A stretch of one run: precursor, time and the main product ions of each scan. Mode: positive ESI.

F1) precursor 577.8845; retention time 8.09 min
(89.0605 97%)|(133.0895 100%)|(519.2580 56%)

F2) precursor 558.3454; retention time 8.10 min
(557.4581 3%)|(558.3459 100%)

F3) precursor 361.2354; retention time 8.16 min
(359.2256 4%)|(361.2364 100%)

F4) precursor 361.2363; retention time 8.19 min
(127.0372 5%)|(359.2207 4%)|(361.2349 100%)

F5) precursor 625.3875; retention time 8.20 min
(393.9705 3%)|(455.9877 3%)|(475.9949 4%)|(477.9879 5%)|(540.0065 13%)|(541.0098 2%)|(558.0179 4%)|(622.0291 100%)|(623.0324 26%)|(625.3939 5%)

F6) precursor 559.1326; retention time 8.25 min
(223.0630 9%)|(281.0550 6%)|(285.0088 6%)|(286.0143 6%)|(301.0640 9%)|(301.2143 29%)|(355.0722 8%)|(356.0711 5%)|(357.0681 12%)|(559.1303 100%)

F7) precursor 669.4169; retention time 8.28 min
(667.4202 4%)|(669.4213 100%)

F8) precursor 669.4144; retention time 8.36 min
(298.5486 4%)|(667.5754 3%)|(669.4149 100%)

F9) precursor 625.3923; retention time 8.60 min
(393.9676 4%)|(413.9783 2%)|(455.9866 3%)|(475.9964 3%)|(477.9898 6%)|(540.0063 14%)|(541.0083 3%)|(558.0168 4%)|(622.0288 100%)|(623.0322 25%)|(625.3923 6%)

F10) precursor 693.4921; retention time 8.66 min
(251.1046 7%)|(277.2211 6%)|(454.1356 6%)|(625.3981 5%)|(690.4205 12%)|(690.9208 9%)|(691.4343 9%)|(693.4929 100%)

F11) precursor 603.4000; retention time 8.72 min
(229.1217 42%)|(277.2151 18%)|(397.2700 100%)|(502.8199 23%)|(601.3389 17%)|(601.3821 29%)|(603.3934 95%)

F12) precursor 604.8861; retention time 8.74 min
(121.0583 4%)|(200.8643 4%)|(397.2723 19%)|(503.3088 9%)|(601.3768 4%)|(601.8887 6%)|(602.3688 22%)|(602.8750 15%)|(604.8832 100%)

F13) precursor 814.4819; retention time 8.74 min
(117.0912 4%)|(124.0811 4%)|(133.0882 6%)|(144.0753 4%)|(184.0745 20%)|(208.8073 6%)|(233.1971 6%)|(552.5272 5%)|(553.5429 4%)|(683.3433 3%)|(814.4872 100%)

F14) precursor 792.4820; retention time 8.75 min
(121.0659 1%)|(124.0818 1%)|(131.0694 1%)|(233.1927 4%)|(259.2027 1%)|(277.2139 2%)|(300.8208 1%)|(451.2343 2%)|(789.5630 2%)|(790.0083 3%)|(790.4982 2%)|(790.5618 2%)|(792.4751 100%)

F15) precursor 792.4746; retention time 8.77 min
(89.0608 2%)|(149.0903 2%)|(166.0915 2%)|(175.1327 2%)|(233.1915 4%)|(277.2124 3%)|(397.2702 2%)|(495.2570 3%)|(789.4802 2%)|(789.5708 10%)|(789.9923 2%)|(790.5034 3%)|(790.5633 8%)|(792.4736 100%)

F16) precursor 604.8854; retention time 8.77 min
(233.1918 9%)|(271.1594 6%)|(277.2152 9%)|(397.2830 6%)|(502.8047 14%)|(601.8887 7%)|(602.3676 21%)|(602.8720 17%)|(604.8840 100%)

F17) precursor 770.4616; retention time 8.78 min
(89.0589 1%)|(133.0877 2%)|(147.0820 2%)|(148.0045 1%)|(165.0911 2%)|(233.1910 3%)|(247.1721 1%)|(277.2189 2%)|(339.2649 2%)|(357.2809 13%)|(358.2840 3%)|(363.1789 2%)|(407.2048 2%)|(451.2331 2%)|(488.2820 3%)|(767.9791 2%)|(768.4924 1%)|(770.4606 100%)

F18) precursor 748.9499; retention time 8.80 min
(117.0945 1%)|(121.0650 2%)|(133.0869 1%)|(147.0807 1%)|(165.0914 1%)|(233.1894 3%)|(277.2179 6%)|(278.2158 1%)|(282.1762 1%)|(363.1824 1%)|(407.2038 2%)|(451.2292 2%)|(466.3001 1%)|(495.2568 2%)|(669.4180 1%)|(745.9670 3%)|(746.4795 3%)|(748.9481 100%)

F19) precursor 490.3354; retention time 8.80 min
(184.8918 2%)|(208.0445 11%)|(472.3249 100%)|(473.3303 34%)|(474.3277 5%)

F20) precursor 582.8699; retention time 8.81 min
(233.1820 2%)|(558.0131 4%)|(580.3556 7%)|(580.8596 4%)|(581.2878 2%)|(581.3655 100%)|(582.8704 42%)

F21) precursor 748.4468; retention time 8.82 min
(87.0456 1%)|(133.0870 2%)|(165.0932 1%)|(233.1924 2%)|(277.2133 1%)|(329.2442 2%)|(363.1811 1%)|(407.2032 2%)|(451.2340 2%)|(495.2549 2%)|(667.3929 3%)|(713.4423 2%)|(745.9577 2%)|(746.4855 1%)|(748.4464 100%)

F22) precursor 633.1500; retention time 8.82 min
(73.0484 2%)|(223.0642 5%)|(224.0633 4%)|(225.0636 5%)|(226.0618 2%)|(287.0118 4%)|(299.0659 2%)|(300.0667 4%)|(301.0657 3%)|(355.0684 9%)|(356.0819 3%)|(357.0699 14%)|(358.0768 4%)|(359.0266 3%)|(372.1045 5%)|(630.3748 3%)|(631.3707 4%)|(633.1496 100%)

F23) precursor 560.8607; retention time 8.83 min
(254.2169 6%)|(458.7894 10%)|(558.3414 6%)|(558.8450 11%)|(560.8571 100%)

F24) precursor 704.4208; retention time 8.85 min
(121.0652 1%)|(133.0869 1%)|(147.0814 1%)|(163.1120 1%)|(165.0918 1%)|(177.1142 1%)|(233.1921 2%)|(277.2179 4%)|(278.2214 1%)|(304.6900 1%)|(363.1762 1%)|(407.2002 2%)|(451.2334 1%)|(495.2586 1%)|(648.3526 1%)|(701.9476 1%)|(702.4556 1%)|(704.4205 100%)

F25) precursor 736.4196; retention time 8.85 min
(93.0703 2%)|(121.0651 2%)|(133.0854 2%)|(177.1150 2%)|(233.1905 3%)|(277.2122 3%)|(625.3913 3%)|(669.4197 2%)|(670.4252 2%)|(695.4299 2%)|(704.4224 18%)|(704.9220 11%)|(705.4261 8%)|(705.9289 2%)|(713.4417 3%)|(733.9186 4%)|(734.4275 3%)|(736.4199 100%)

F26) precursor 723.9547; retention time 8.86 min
(89.0620 35%)|(121.0651 45%)|(133.0876 46%)|(147.0800 47%)|(177.1135 34%)|(233.1877 100%)|(277.2162 34%)|(363.1702 31%)|(382.3244 26%)|(419.2277 26%)|(451.2306 28%)|(682.4102 45%)|(682.9025 29%)|(721.4963 32%)|(722.4072 40%)

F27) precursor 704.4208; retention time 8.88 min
(89.0618 2%)|(121.0662 1%)|(147.0812 2%)|(149.0944 1%)|(163.1122 1%)|(165.0893 2%)|(184.0757 1%)|(233.1944 3%)|(277.2192 3%)|(407.2042 3%)|(451.2306 2%)|(495.2630 1%)|(623.3757 1%)|(695.4389 1%)|(701.4589 1%)|(702.4432 1%)|(702.5878 1%)|(704.4211 100%)

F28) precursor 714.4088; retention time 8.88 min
(133.0885 1%)|(147.0816 2%)|(165.0945 1%)|(233.1892 6%)|(277.2126 2%)|(407.2070 2%)|(414.3028 2%)|(537.3433 1%)|(625.3880 2%)|(669.4117 3%)|(670.4111 2%)|(682.4118 15%)|(682.9114 11%)|(683.4120 3%)|(694.5800 2%)|(695.5762 1%)|(712.4131 3%)|(714.4090 100%)

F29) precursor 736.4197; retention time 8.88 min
(121.0657 4%)|(133.0840 4%)|(233.1912 6%)|(268.2734 5%)|(277.2196 6%)|(682.4055 7%)|(692.3875 6%)|(704.4239 22%)|(704.9284 14%)|(705.4106 4%)|(705.9225 5%)|(733.4966 4%)|(734.4243 4%)|(736.4221 100%)

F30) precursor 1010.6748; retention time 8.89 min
(254.2096 2%)|(989.6877 2%)|(990.6887 1%)|(1007.6705 1%)|(1010.6731 100%)

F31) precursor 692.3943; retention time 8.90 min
(89.0605 1%)|(133.0859 1%)|(165.0929 2%)|(233.1911 3%)|(234.1898 1%)|(277.2191 2%)|(519.3196 1%)|(581.3631 1%)|(625.4055 2%)|(626.3923 1%)|(660.3949 10%)|(660.8987 7%)|(661.4093 2%)|(669.4154 4%)|(689.9001 2%)|(690.3876 2%)|(690.8918 2%)|(692.3952 100%)

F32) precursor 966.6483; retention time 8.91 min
(133.0881 1%)|(254.2115 1%)|(255.2164 1%)|(298.2353 1%)|(945.6672 1%)|(946.6760 1%)|(963.6320 1%)|(966.6494 100%)

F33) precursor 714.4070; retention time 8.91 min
(121.0651 4%)|(233.1918 5%)|(414.3020 3%)|(625.3930 4%)|(660.3914 4%)|(660.8917 4%)|(669.4181 4%)|(670.8849 6%)|(682.4114 15%)|(682.9065 20%)|(683.4182 6%)|(683.9218 5%)|(695.5801 5%)|(711.8989 4%)|(712.4193 6%)|(712.9046 4%)|(714.4065 100%)

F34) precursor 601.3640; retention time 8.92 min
(233.1895 2%)|(277.2190 2%)|(598.4620 3%)|(601.3625 100%)

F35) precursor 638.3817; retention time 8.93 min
(121.0667 2%)|(122.0694 1%)|(147.0818 1%)|(165.0919 1%)|(233.1915 3%)|(234.1876 1%)|(260.1678 1%)|(271.1511 1%)|(277.2191 1%)|(363.1770 1%)|(407.2031 1%)|(581.3647 1%)|(635.1476 1%)|(636.1498 1%)|(638.3821 100%)

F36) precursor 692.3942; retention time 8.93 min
(165.0939 2%)|(233.1907 5%)|(277.2132 3%)|(537.3414 2%)|(581.3679 3%)|(625.3891 3%)|(660.3973 12%)|(660.9014 10%)|(661.3911 6%)|(669.4234 4%)|(689.4385 3%)|(689.8811 3%)|(690.3785 3%)|(692.3909 100%)

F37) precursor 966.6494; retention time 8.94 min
(133.0864 1%)|(254.2153 2%)|(299.2384 1%)|(638.8924 1%)|(962.6218 2%)|(963.6174 2%)|(966.6498 100%)

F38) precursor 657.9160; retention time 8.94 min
(165.0924 29%)|(233.1915 100%)|(277.2187 74%)|(407.2054 51%)|(433.2288 25%)|(451.2346 39%)|(597.4531 44%)|(619.4270 37%)|(656.3482 35%)

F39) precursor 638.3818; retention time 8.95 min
(121.0663 2%)|(147.0827 1%)|(165.0922 1%)|(184.8926 1%)|(227.1281 1%)|(233.1903 3%)|(277.2170 2%)|(363.1779 1%)|(407.2068 1%)|(451.2317 3%)|(495.2595 1%)|(513.2952 1%)|(563.3442 1%)|(581.3657 1%)|(582.3044 1%)|(625.3937 1%)|(636.1394 1%)|(638.3812 100%)

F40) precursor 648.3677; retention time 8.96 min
(122.0704 1%)|(133.0881 1%)|(165.0910 1%)|(184.8899 1%)|(233.1917 3%)|(277.2199 2%)|(493.3180 1%)|(519.3338 1%)|(537.3489 2%)|(581.3625 2%)|(607.3818 2%)|(616.3727 6%)|(616.8760 3%)|(625.3928 3%)|(626.4000 1%)|(645.8689 2%)|(646.3694 2%)|(648.3667 100%)

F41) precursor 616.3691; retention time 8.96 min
(121.0662 1%)|(165.0903 1%)|(233.1911 2%)|(277.2178 2%)|(363.1762 1%)|(393.9775 1%)|(407.2083 1%)|(415.9703 1%)|(451.2261 1%)|(455.9826 1%)|(457.9822 1%)|(476.0093 1%)|(477.9897 2%)|(493.3204 1%)|(540.0074 4%)|(558.0152 2%)|(563.3627 1%)|(616.3686 100%)

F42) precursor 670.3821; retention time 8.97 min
(475.3065 4%)|(581.3612 4%)|(625.3911 3%)|(638.3770 6%)|(638.8883 5%)|(639.3890 4%)|(639.8890 3%)|(668.4113 4%)|(670.3798 100%)

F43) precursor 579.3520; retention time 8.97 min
(107.9678 5%)|(133.0883 8%)|(277.2248 5%)|(579.3493 100%)

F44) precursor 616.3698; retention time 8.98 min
(121.0648 1%)|(147.0832 1%)|(165.0924 1%)|(233.1924 2%)|(277.2154 1%)|(351.9636 1%)|(393.9727 2%)|(407.2051 1%)|(413.9795 2%)|(415.9736 2%)|(455.9842 3%)|(475.9940 2%)|(477.9904 4%)|(495.2607 1%)|(540.0087 7%)|(558.0211 3%)|(581.3712 1%)|(616.3683 100%)

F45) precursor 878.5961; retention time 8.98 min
(254.2118 1%)|(255.2143 1%)|(298.2390 1%)|(857.6223 1%)|(878.5967 100%)

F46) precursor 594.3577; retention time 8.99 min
(121.0667 2%)|(147.0820 1%)|(165.0923 1%)|(233.1880 2%)|(242.8456 1%)|(277.2183 1%)|(363.1817 1%)|(407.2006 1%)|(491.7778 1%)|(537.3331 1%)|(538.2969 1%)|(539.2868 1%)|(581.3649 1%)|(594.3559 100%)

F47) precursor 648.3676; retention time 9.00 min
(121.0659 3%)|(233.1890 7%)|(266.2818 4%)|(581.3647 4%)|(594.3616 3%)|(616.3728 8%)|(616.8693 4%)|(617.3687 6%)|(625.4058 6%)|(648.3657 100%)

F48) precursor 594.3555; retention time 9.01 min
(121.0652 2%)|(184.8881 1%)|(233.1907 2%)|(277.2158 1%)|(407.2048 2%)|(451.2261 1%)|(537.3033 1%)|(537.3384 1%)|(538.7852 1%)|(581.3710 1%)|(594.3555 100%)

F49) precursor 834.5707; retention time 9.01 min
(254.2113 1%)|(834.5704 100%)

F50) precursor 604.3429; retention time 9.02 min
(121.0652 2%)|(147.0816 2%)|(184.8905 1%)|(233.1934 3%)|(234.1899 1%)|(271.1555 1%)|(277.2162 3%)|(363.1783 1%)|(449.2868 1%)|(519.3314 1%)|(537.3385 4%)|(538.3501 2%)|(548.7779 1%)|(572.3618 2%)|(572.8456 1%)|(581.3724 3%)|(582.3722 1%)|(604.3417 100%)

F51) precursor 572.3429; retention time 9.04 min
(81.0707 1%)|(89.0615 1%)|(121.0663 1%)|(131.0888 1%)|(165.0903 2%)|(173.1335 1%)|(184.8897 2%)|(216.9198 1%)|(244.8475 1%)|(255.1654 1%)|(493.3157 1%)|(494.3322 2%)|(537.3350 3%)|(557.4531 2%)|(572.3428 100%)

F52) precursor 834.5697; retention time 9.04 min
(254.2126 2%)|(834.5706 100%)

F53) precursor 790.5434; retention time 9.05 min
(255.2146 1%)|(790.5441 100%)

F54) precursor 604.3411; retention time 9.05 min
(184.8886 4%)|(196.8651 5%)|(572.8354 4%)|(581.3687 6%)|(604.3420 100%)

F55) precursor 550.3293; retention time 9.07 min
(142.9403 16%)|(184.8887 3%)|(550.3286 100%)

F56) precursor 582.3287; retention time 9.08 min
(164.9203 5%)|(537.3361 7%)|(558.0140 5%)|(582.3333 100%)

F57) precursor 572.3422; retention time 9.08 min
(121.1022 8%)|(128.9537 5%)|(164.9213 22%)|(233.1960 6%)|(242.8503 6%)|(557.4556 5%)|(572.3420 100%)

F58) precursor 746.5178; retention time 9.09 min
(254.2130 1%)|(493.3127 1%)|(746.5184 100%)

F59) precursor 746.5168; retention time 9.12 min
(493.3148 1%)|(746.5179 100%)

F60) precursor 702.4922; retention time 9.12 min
(449.2862 1%)|(702.4921 100%)

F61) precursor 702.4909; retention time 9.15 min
(449.2856 1%)|(702.4918 100%)

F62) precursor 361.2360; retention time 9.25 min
(184.8913 11%)|(361.2346 100%)

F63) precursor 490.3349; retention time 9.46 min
(184.8867 7%)|(208.0431 25%)|(488.3497 4%)|(490.3346 100%)

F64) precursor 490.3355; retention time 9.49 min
(208.0451 23%)|(209.0452 6%)|(473.3145 5%)|(490.3357 100%)

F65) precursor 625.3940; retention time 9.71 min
(393.9724 3%)|(455.9882 3%)|(475.9926 3%)|(477.9904 4%)|(540.0062 10%)|(541.0092 3%)|(558.0143 4%)|(622.0287 100%)|(623.0311 27%)|(625.3917 13%)

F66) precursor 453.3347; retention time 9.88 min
(166.1250 5%)|(184.1333 3%)|(184.8906 9%)|(187.0379 100%)|(188.0406 14%)|(205.0512 3%)|(242.8520 4%)|(450.2932 40%)|(451.2897 14%)|(453.3348 12%)

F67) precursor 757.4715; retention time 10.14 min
(208.8974 5%)|(471.3410 7%)|(697.4924 4%)|(698.4846 4%)|(723.4998 9%)|(755.5468 18%)|(757.4695 100%)

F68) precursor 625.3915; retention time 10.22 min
(393.9695 4%)|(413.9761 3%)|(455.9922 2%)|(475.9940 3%)|(477.9901 5%)|(540.0057 13%)|(541.0129 2%)|(558.0173 4%)|(622.0286 100%)|(623.0319 26%)|(625.3932 31%)

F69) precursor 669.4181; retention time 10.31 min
(158.0841 1%)|(256.8198 1%)|(339.2665 1%)|(414.3024 1%)|(485.3636 2%)|(629.3675 1%)|(666.6312 2%)|(667.4152 1%)|(667.4663 2%)|(669.4177 100%)

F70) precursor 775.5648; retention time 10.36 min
(355.0753 4%)|(612.4545 4%)|(772.5350 21%)|(773.0396 26%)|(773.5388 9%)|(774.0315 4%)|(775.5676 100%)

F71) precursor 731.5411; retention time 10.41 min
(216.9235 3%)|(728.4775 2%)|(728.9832 2%)|(729.4193 3%)|(729.5106 3%)|(731.5406 100%)

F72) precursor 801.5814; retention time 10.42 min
(226.9513 4%)|(801.5842 100%)

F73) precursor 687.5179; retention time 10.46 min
(80.9488 3%)|(206.8932 2%)|(499.3726 3%)|(625.3926 3%)|(626.3867 3%)|(685.4225 8%)|(687.5147 100%)

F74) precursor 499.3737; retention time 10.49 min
(133.0240 78%)|(184.8924 5%)|(411.3261 11%)|(496.3307 4%)|(499.3738 100%)

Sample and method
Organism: Homo sapiens
Mass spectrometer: maXis
Study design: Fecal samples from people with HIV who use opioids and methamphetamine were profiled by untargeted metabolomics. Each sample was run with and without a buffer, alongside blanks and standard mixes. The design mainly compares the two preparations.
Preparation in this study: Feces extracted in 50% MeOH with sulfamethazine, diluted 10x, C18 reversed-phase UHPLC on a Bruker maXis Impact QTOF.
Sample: treatment: with buffer; method: C18 RP-UHPLC, Bruker maXis Impact; material: feces; clinical group: HIV infection with opioid and methamphetamine addiction; extract: 50% methanol
Dataset: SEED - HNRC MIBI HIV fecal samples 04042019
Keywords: CMI, SEED, HIV, fecal, Human
MassIVE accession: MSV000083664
